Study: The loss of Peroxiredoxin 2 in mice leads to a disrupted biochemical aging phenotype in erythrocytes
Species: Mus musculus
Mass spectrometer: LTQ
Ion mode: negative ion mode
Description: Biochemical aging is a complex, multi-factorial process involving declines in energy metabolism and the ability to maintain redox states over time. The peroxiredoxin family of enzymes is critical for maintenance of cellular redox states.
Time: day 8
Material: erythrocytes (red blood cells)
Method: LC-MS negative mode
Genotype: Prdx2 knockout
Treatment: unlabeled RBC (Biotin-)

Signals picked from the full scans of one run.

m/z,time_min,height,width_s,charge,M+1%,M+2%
158.3,4.06,3.6e6,2,1,8,1
204.1,4.06,2.5e4,2,-,-,-
157.5,4.07,6.2e5,2,-,-,-
156.6,4.07,6.0e4,2,-,-,-
106.5,4.07,2.9e4,28,-,-,-
219.8,4.07,1.9e4,1,-,-,-
143.2,4.11,1.1e5,2,1,13,-
664.3,4.11,2.6e4,2,1,28,13
106.4,4.34,2.5e4,3,-,-,-
512.2,4.38,7.9e4,2,1,27,11
229.1,4.38,3.1e4,3,1,10,-
347.9,4.46,6.3e4,2,1,18,3
106.4,4.60,2.8e4,15,-,-,-
157.2,4.61,8.8e4,2,-,-,-
211.2,4.61,1.8e4,3,-,-,-
293.1,4.66,2.3e5,2,1,20,4
243.2,4.69,3.3e5,2,1,13,2
375.1,4.72,2.1e4,2,1,23,-
305.1,4.75,3.5e4,2,1,24,6
145.0,4.77,5.1e4,131,-,-,-
362.9,4.80,2.8e4,3,1,10,-
424.8,4.81,6.2e4,2,-,-,-
311.2,4.81,2.5e4,2,1,30,-
299.3,4.84,1.6e4,2,1,23,15
313.2,4.85,5.4e4,2,1,16,5
190.3,4.93,6.5e6,2,1,10,1
235.3,4.93,1.5e4,2,-,-,-
187.4,4.93,1.4e4,2,-,-,-
189.6,4.93,1.7e6,2,-,-,-
188.5,4.93,1.5e5,2,-,-,-
381.1,4.93,3.3e4,2,1,27,8
236.2,4.93,2.9e4,2,1,22,-
257.1,4.93,2.7e4,2,1,18,9
380.1,4.93,1.9e4,2,-,-,-
106.3,4.94,4.2e4,2,-,-,-
171.2,4.95,5.7e4,3,-,-,-
297.2,4.96,2.6e4,2,1,20,-
645.0,5.01,2.4e4,2,1,34,10
474.7,5.01,5.4e4,2,1,8,4
412.8,5.01,2.4e4,2,-,-,-
